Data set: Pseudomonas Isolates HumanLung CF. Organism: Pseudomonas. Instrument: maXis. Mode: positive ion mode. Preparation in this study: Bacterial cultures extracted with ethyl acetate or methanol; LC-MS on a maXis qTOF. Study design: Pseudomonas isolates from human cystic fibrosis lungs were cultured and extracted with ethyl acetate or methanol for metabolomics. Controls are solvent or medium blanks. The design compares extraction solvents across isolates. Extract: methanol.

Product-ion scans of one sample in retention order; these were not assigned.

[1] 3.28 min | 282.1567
143.946(201)
146.063(214)
148.961(201)
150.019(227)
153.037(227)
159.071(240)
160.079(266)
161.932(218)
177.063(249)
179.065(188)
193.122(244)
195.071(214)
199.061(358)
201.043(231)
217.049(240)
219.014(188)
220.885(240)
222.090(214)
223.166(222)
230.195(201)
241.080(279)
244.169(262)
252.822(218)
255.121(214)
258.077(999)
260.079(379)
268.300(366)
280.261(227)

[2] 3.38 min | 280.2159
57.078(124)
83.090(118)
88.023(124)
159.069(133)
168.078(141)
170.112(127)
172.079(138)
173.078(153)
173.135(153)
181.083(138)
183.062(121)
185.932(130)
191.976(127)
195.107(133)
202.218(121)
208.111(999)
209.116(371)
210.042(121)
210.129(206)
212.077(144)
222.127(563)
239.146(135)
242.153(121)
258.069(156)
259.083(250)
270.220(135)
278.080(130)
278.160(135)

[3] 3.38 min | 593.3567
77.996(105)
213.962(77)
227.267(59)
229.957(63)
243.210(63)
250.742(75)
273.099(73)
280.204(78)
300.109(82)
300.813(88)
305.093(66)
307.688(63)
307.827(59)
308.079(69)
308.162(999)
309.164(513)
310.159(78)
310.273(600)
311.271(120)
311.343(140)
341.853(65)
366.830(72)
448.072(65)
458.028(90)
494.773(61)
573.416(67)
577.281(63)
590.000(72)

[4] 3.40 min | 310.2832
109.103(206)
138.937(250)
152.928(233)
160.084(239)
178.169(277)
199.097(233)
200.136(239)
210.097(288)
219.772(201)
229.071(223)
235.179(228)
237.097(217)
242.159(195)
249.106(288)
252.029(320)
260.112(266)
261.871(201)
275.208(206)
280.206(690)
281.128(217)
281.211(412)
287.799(195)
292.262(472)
293.303(250)
294.282(195)
294.313(999)
296.192(239)
296.323(228)

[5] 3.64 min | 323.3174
87.893(140)
98.061(143)
128.054(124)
147.119(137)
153.017(115)
153.155(124)
183.146(192)
184.933(118)
189.131(118)
190.035(143)
191.043(168)
206.033(137)
207.205(112)
227.985(133)
253.250(152)
263.913(137)
269.857(146)
270.057(168)
271.733(137)
282.327(214)
285.281(118)
292.731(127)
302.177(121)
306.280(999)
307.283(183)
311.121(109)
321.235(239)
321.280(137)

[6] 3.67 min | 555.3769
123.832(28)
128.131(37)
159.073(29)
176.067(35)
179.878(44)
213.825(29)
229.125(29)
243.104(31)
247.204(41)
264.711(30)
264.847(29)
269.316(29)
270.004(36)
270.185(999)
271.189(165)
272.196(47)
273.971(29)
283.113(32)
284.207(61)
286.180(971)
287.080(29)
287.182(239)
288.176(59)
323.765(40)
331.924(29)
366.964(30)
401.310(34)
517.985(34)

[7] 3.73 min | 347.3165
123.841(567)
133.998(527)
137.930(634)
154.990(500)
168.923(554)
207.954(608)
211.038(580)
245.923(810)
267.936(688)
268.170(580)
282.156(702)
288.187(648)
289.123(527)
303.368(783)
309.138(756)
325.084(472)
345.148(486)
345.290(999)

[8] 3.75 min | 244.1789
48.976(141)
107.086(118)
111.122(136)
113.134(113)
124.020(149)
128.986(115)
140.954(138)
143.996(215)
148.100(179)
157.070(120)
159.068(999)
159.094(156)
162.051(115)
172.073(236)
173.078(228)
175.062(128)
176.069(120)
185.081(236)
186.054(284)
186.927(141)
201.184(123)
202.074(128)
223.087(179)
226.177(125)
237.948(125)
242.122(125)
242.155(246)
242.278(125)

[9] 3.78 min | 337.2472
107.949(116)
125.128(128)
128.041(153)
135.001(193)
171.905(122)
185.992(136)
209.959(122)
217.055(136)
241.964(128)
247.893(150)
251.290(159)
252.905(145)
268.040(128)
276.017(136)
277.175(125)
280.133(111)
305.194(108)
309.873(114)
311.191(108)
322.348(999)
322.663(162)
323.351(176)
325.676(111)
335.217(111)
335.312(125)

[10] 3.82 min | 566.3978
63.013(20)
270.182(23)
292.167(121)
293.171(68)
293.207(75)
294.182(999)
295.186(212)
296.194(34)
312.193(56)
313.200(21)

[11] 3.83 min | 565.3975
292.167(204)
293.171(52)
293.210(20)
294.182(999)
295.185(241)
296.187(31)
312.192(52)

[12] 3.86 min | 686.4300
270.182(105)
272.201(999)
273.202(241)
274.206(44)
294.172(22)

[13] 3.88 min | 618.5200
123.076(57)
124.957(56)
134.999(63)
143.145(79)
167.043(62)
168.009(57)
203.085(60)
287.900(69)
290.193(60)
293.209(72)
294.182(397)
295.185(118)
311.149(84)
335.307(69)
343.743(66)
346.752(57)
347.302(999)
348.308(353)
350.221(59)
360.789(69)
403.153(57)
498.151(60)
535.179(65)
555.904(54)
557.153(90)
558.166(82)
616.185(56)
616.548(56)

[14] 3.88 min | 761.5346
226.952(63)
279.312(64)
282.949(81)
310.184(58)
314.354(60)
330.979(72)
347.298(72)
348.046(57)
352.003(60)
377.914(63)
379.091(66)
417.919(61)
424.112(55)
433.133(93)
433.999(55)
437.195(999)
438.200(382)
439.199(93)
446.044(67)
480.267(54)
484.151(63)
506.986(79)
616.152(48)
655.832(57)
664.323(66)
686.823(69)
694.760(55)
759.561(61)

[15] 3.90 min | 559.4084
71.084(29)
107.026(29)
158.943(28)
159.070(25)
161.133(35)
169.065(26)
172.074(25)
173.804(26)
186.092(28)
248.121(29)
255.989(27)
266.040(25)
270.183(281)
271.188(49)
271.710(26)
272.201(863)
273.205(171)
274.170(28)
288.195(999)
289.201(266)
290.192(37)
294.181(27)
325.123(25)
354.797(29)
357.226(25)
360.184(27)
432.148(28)
515.918(26)

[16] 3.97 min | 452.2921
95.081(114)
119.002(60)
135.008(51)
135.112(57)
144.106(57)
157.085(53)
173.091(59)
175.951(56)
219.215(56)
225.119(59)
254.892(53)
311.075(60)
311.256(999)
312.266(132)
323.227(56)
345.120(67)
347.164(63)
347.301(51)
356.911(60)
364.213(56)
366.248(73)
371.989(54)
380.110(76)
393.228(72)
395.785(57)
412.237(62)
434.266(60)
450.273(63)

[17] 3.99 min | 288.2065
54.019(124)
72.953(106)
81.922(111)
132.082(104)
154.015(104)
158.121(117)
159.067(999)
159.101(106)
160.073(256)
162.056(343)
163.056(194)
172.074(562)
173.083(124)
175.064(390)
176.021(106)
181.789(124)
186.055(156)
186.090(724)
189.075(109)
198.086(119)
200.106(230)
204.986(115)
209.806(106)
231.180(121)
232.926(109)
260.202(115)
286.140(109)
286.181(705)

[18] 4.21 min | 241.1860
110.969(771)
122.025(999)
147.989(859)
158.973(666)
159.064(806)
160.112(631)
172.074(631)
176.807(684)
184.081(649)
203.057(771)
223.064(613)
236.924(771)
239.119(754)

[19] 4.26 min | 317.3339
104.034(60)
168.133(69)
175.073(82)
182.939(68)
188.131(99)
199.090(65)
209.236(68)
214.964(79)
215.098(60)
270.904(66)
272.301(74)
278.243(63)
280.018(55)
285.323(76)
298.309(122)
298.344(55)
303.136(76)
314.803(59)
315.108(63)
315.226(999)

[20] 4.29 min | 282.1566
73.992(230)
130.059(224)
144.132(235)
153.160(270)
159.070(241)
160.079(235)
162.054(230)
168.078(235)
172.078(264)
175.071(281)
184.076(999)
185.084(448)
186.087(258)
193.230(235)
197.040(235)
197.904(258)
198.095(281)
212.112(310)
213.171(247)
224.111(258)
224.874(293)
225.098(276)
228.283(247)
245.128(293)
258.069(230)
260.119(299)
278.130(264)
280.225(385)

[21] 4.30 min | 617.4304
135.013(29)
160.956(30)
185.989(26)
217.119(26)
249.732(25)
298.237(23)
305.820(24)
317.133(24)
318.182(102)
318.733(23)
319.186(27)
319.224(33)
319.362(26)
320.197(999)
320.733(24)
321.201(272)
322.212(40)
338.219(23)
349.187(27)
379.971(26)
389.961(23)
491.998(23)
508.834(23)
529.341(25)
534.278(23)
550.999(27)
572.026(24)
612.199(35)

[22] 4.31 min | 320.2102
97.933(562)
158.870(547)
160.132(843)
169.171(640)
178.145(812)
188.127(781)
190.947(999)
204.784(796)
220.014(812)
239.190(890)
242.993(703)
245.034(827)
260.145(719)
264.760(687)
284.776(593)
292.802(749)
318.181(578)
318.317(515)

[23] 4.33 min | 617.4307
297.904(22)
318.185(209)
319.190(33)
320.159(26)
320.198(999)
321.201(213)
322.202(62)
332.980(20)
338.212(29)
524.477(21)

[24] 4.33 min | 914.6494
122.155(36)
242.079(34)
252.089(40)
288.921(30)
308.093(36)
318.181(134)
320.067(44)
320.198(999)
321.201(208)
321.967(34)
322.207(34)
338.205(30)
443.326(30)
582.418(37)
615.392(91)
616.182(53)
616.390(93)
617.405(448)
617.467(46)
617.518(33)
618.410(245)
619.419(76)
620.426(43)
631.154(48)
644.404(34)
807.893(32)
811.743(31)
838.242(32)

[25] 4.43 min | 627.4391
101.065(64)
132.050(94)
134.997(65)
159.066(60)
173.078(70)
216.095(60)
234.085(62)
238.922(72)
249.264(60)
279.233(82)
296.200(85)
296.361(67)
297.341(62)
308.191(64)
312.185(65)
313.361(69)
314.211(999)
315.215(219)
316.222(65)
327.233(80)
334.165(74)
336.198(135)
339.391(104)
435.938(65)
450.806(69)
505.211(64)
522.925(67)
593.253(85)

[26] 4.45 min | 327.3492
111.118(110)
138.138(96)
145.963(93)
149.134(96)
172.046(102)
205.046(93)
238.904(91)
246.898(91)
255.891(96)
256.268(91)
257.287(96)
264.913(98)
267.270(154)
272.880(95)
283.163(129)
285.109(93)
285.277(202)
297.726(93)
299.992(91)
303.206(108)
304.163(96)
308.295(127)
309.275(95)
310.309(999)
310.777(95)
311.315(407)
325.067(120)
325.316(526)

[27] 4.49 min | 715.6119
121.104(71)
134.999(74)
145.826(74)
148.192(66)
177.169(68)
183.009(61)
197.049(63)
218.261(68)
281.142(97)
379.808(79)
387.241(167)
388.239(64)
389.124(64)
389.258(999)
389.302(69)
390.261(302)
391.257(357)
392.246(78)
392.929(69)
473.433(68)
521.151(73)
551.523(74)
577.529(119)
578.524(63)
602.974(63)
642.002(76)
661.097(63)
677.164(78)

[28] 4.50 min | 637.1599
175.062(381)
188.069(115)
202.091(105)
242.154(73)
260.163(999)
261.166(188)
274.938(100)
276.931(584)
277.937(112)
289.009(316)
291.015(94)
294.941(579)
295.943(84)
296.936(74)
300.003(84)
307.020(78)
320.997(174)
322.999(125)
332.980(75)
333.985(136)
403.105(84)
415.118(82)
459.100(135)
492.114(145)
493.124(96)
536.086(632)
537.087(176)
635.136(98)

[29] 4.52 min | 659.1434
58.981(46)
184.881(39)
197.043(469)
198.047(60)
210.050(86)
211.057(134)
223.858(44)
225.074(57)
226.905(39)
238.083(68)
281.137(999)
282.141(323)
283.144(76)
289.009(39)
331.059(41)
333.176(42)
350.333(41)
399.964(51)
402.966(53)
496.368(44)
513.087(60)
514.094(44)
573.244(52)
603.453(41)
616.178(40)
656.096(40)
657.119(163)
657.364(45)

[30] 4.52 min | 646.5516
152.852(51)
175.065(50)
211.070(47)
260.159(44)
263.848(47)
281.148(55)
315.845(44)
319.197(43)
320.200(323)
321.201(162)
325.163(44)
337.790(44)
347.179(44)
348.682(47)
349.201(46)
349.273(53)
349.320(999)
350.323(146)
351.323(57)
371.866(50)
421.442(50)
458.479(46)
462.750(48)
536.079(42)
537.091(46)
543.279(50)
566.903(69)
578.999(62)
